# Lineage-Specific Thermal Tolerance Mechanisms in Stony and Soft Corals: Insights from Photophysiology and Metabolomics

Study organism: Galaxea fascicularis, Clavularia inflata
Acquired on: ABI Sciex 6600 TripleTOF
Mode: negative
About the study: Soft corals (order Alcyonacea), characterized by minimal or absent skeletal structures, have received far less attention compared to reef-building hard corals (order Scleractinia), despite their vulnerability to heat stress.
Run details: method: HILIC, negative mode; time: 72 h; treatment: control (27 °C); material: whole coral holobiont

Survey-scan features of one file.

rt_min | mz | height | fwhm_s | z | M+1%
6.51 | 490.188 | 3.2e3 | 4 | - | -
6.53 | 625.256 | 4.5e3 | 3 | 1 | 16
6.55 | 544.308 | 3.3e3 | 5 | - | -
6.55 | 217.080 | 2.0e3 | 5 | - | -
6.57 | 272.882 | 1.9e3 | 8 | - | -
6.58 | 558.322 | 5.8e3 | 4 | 1 | 21
6.62 | 359.167 | 9.8e3 | 4 | 1 | 18
6.63 | 240.870 | 2.3e3 | 7 | - | -
6.64 | 404.102 | 4.5e3 | 10 | 1 | 20
6.64 | 345.177 | 2.6e3 | 3 | - | -
6.64 | 473.271 | 2.2e3 | 6 | - | -
6.64 | 416.249 | 2.1e3 | 4 | 1 | 24
6.64 | 514.299 | 1.9e3 | 4 | - | -
6.65 | 274.104 | 3.3e3 | 3 | - | -
6.65 | 489.265 | 2.1e3 | 4 | 1 | 23
6.65 | 588.332 | 1.9e3 | 4 | - | -
6.66 | 231.098 | 2.3e4 | 3 | - | -
6.66 | 245.114 | 2.0e4 | 3 | 1 | 11
6.66 | 305.134 | 9.4e3 | 3 | 1 | 14
6.66 | 154.061 | 7.7e3 | 12 | 1 | 5
6.66 | 491.235 | 4.9e3 | 3 | - | -
6.66 | 208.022 | 4.7e3 | 3 | - | -
6.66 | 327.105 | 3.3e3 | 3 | - | -
6.66 | 230.090 | 2.6e3 | 3 | - | -
6.66 | 474.193 | 2.1e3 | 4 | - | -
6.66 | 267.094 | 1.9e3 | 2 | - | -
6.69 | 515.220 | 1.3e4 | 6 | - | -
6.69 | 671.372 | 2.7e3 | 5 | 1 | 41
6.70 | 529.236 | 5.9e3 | 3 | 1 | 24
6.70 | 258.038 | 2.4e3 | 7 | - | -
6.71 | 632.212 | 1.9e3 | 4 | 1 | 27
6.75 | 501.204 | 1.7e4 | 5 | 1 | 20
6.76 | 119.017 | 2.7e3 | 43 | - | -
6.77 | 172.957 | 6.6e3 | 25 | - | -
6.78 | 232.924 | 1.9e3 | 8 | - | -
6.78 | 154.947 | 6.3e3 | 24 | - | -
6.78 | 530.292 | 2.0e3 | 3 | 1 | 25
6.79 | 61.989 | 1.6e4 | 41 | - | -
6.81 | 772.335 | 3.5e4 | 2 | 1 | 37
6.81 | 265.147 | 2.3e4 | 28 | 1 | 13
6.81 | 410.068 | 1.4e4 | 3 | - | -
6.81 | 272.882 | 5.4e3 | 2 | - | -
6.81 | 195.905 | 2.5e3 | 8 | - | -
6.81 | 236.991 | 2.2e3 | 28 | - | -
6.82 | 487.188 | 5.7e3 | 3 | - | -
6.83 | 434.812 | 6.6e3 | 4 | 1 | 19
6.83 | 456.807 | 4.1e3 | 4 | - | -
6.83 | 136.938 | 4.0e3 | 8 | - | -
6.83 | 238.883 | 3.6e3 | 3 | - | -
6.83 | 554.759 | 3.5e3 | 3 | - | -
6.83 | 570.735 | 3.1e3 | 3 | - | -
6.83 | 152.917 | 2.5e3 | 4 | - | -
6.83 | 195.927 | 2.3e3 | 3 | - | -
6.84 | 216.908 | 1.8e4 | 4 | - | -
6.84 | 196.923 | 1.6e4 | 4 | - | -
6.84 | 314.864 | 1.6e4 | 4 | - | -
6.84 | 330.842 | 1.2e4 | 3 | - | -
6.84 | 236.883 | 8.9e3 | 3 | - | -
6.84 | 97.959 | 7.1e3 | 4 | - | -
6.84 | 118.941 | 6.6e3 | 4 | - | -
6.84 | 336.856 | 6.1e3 | 4 | - | -
6.84 | 178.950 | 5.8e3 | 4 | 1 | 12
6.84 | 96.659 | 3.8e3 | 3 | - | -
6.84 | 316.862 | 3.2e3 | 3 | - | -
6.84 | 292.895 | 2.1e3 | 3 | - | -
6.84 | 81.953 | 1.9e3 | 3 | - | -
6.85 | 254.894 | 8.0e3 | 2 | - | -
6.85 | 450.788 | 3.9e3 | 3 | - | -
6.86 | 176.933 | 4.9e3 | 5 | - | -
6.88 | 606.072 | 2.0e4 | 4 | 1 | 18
6.88 | 252.914 | 1.5e4 | 4 | - | -
6.88 | 536.030 | 2.8e3 | 3 | - | -
6.89 | 593.052 | 1.8e4 | 2 | 1 | 19
6.89 | 495.085 | 1.0e4 | 2 | - | -
6.89 | 467.089 | 5.9e3 | 3 | - | -
6.89 | 380.817 | 2.7e3 | 2 | - | -
6.89 | 438.062 | 2.5e3 | 2 | - | -
6.89 | 356.887 | 2.3e3 | 3 | - | -
6.89 | 278.910 | 2.1e3 | 4 | - | -
6.89 | 218.944 | 2.0e3 | 4 | - | -
6.90 | 500.769 | 1.1e4 | 3 | - | -
6.90 | 78.959 | 4.1e3 | 4 | - | -
6.90 | 294.848 | 3.9e3 | 4 | - | -
6.90 | 740.667 | 3.5e3 | 2 | - | -
6.90 | 718.687 | 3.4e3 | 3 | - | -
6.90 | 278.871 | 3.1e3 | 4 | - | -
6.90 | 282.855 | 2.5e3 | 5 | - | -
6.90 | 544.728 | 2.4e3 | 3 | - | -
6.90 | 256.094 | 2.1e3 | 6 | - | -
6.91 | 260.872 | 3.5e4 | 4 | - | -
6.91 | 478.789 | 2.7e4 | 2 | - | -
6.91 | 342.865 | 1.5e4 | 3 | 1 | 8
6.91 | 158.925 | 8.7e3 | 3 | - | -
6.91 | 522.748 | 5.0e3 | 3 | - | -
6.91 | 238.138 | 4.9e3 | 2 | - | -
6.91 | 320.881 | 4.3e3 | 4 | - | -
6.91 | 300.853 | 2.8e3 | 2 | - | -
6.91 | 220.880 | 2.7e3 | 3 | - | -
6.92 | 274.104 | 2.3e4 | 6 | - | -
6.93 | 272.882 | 4.4e3 | 15 | - | -
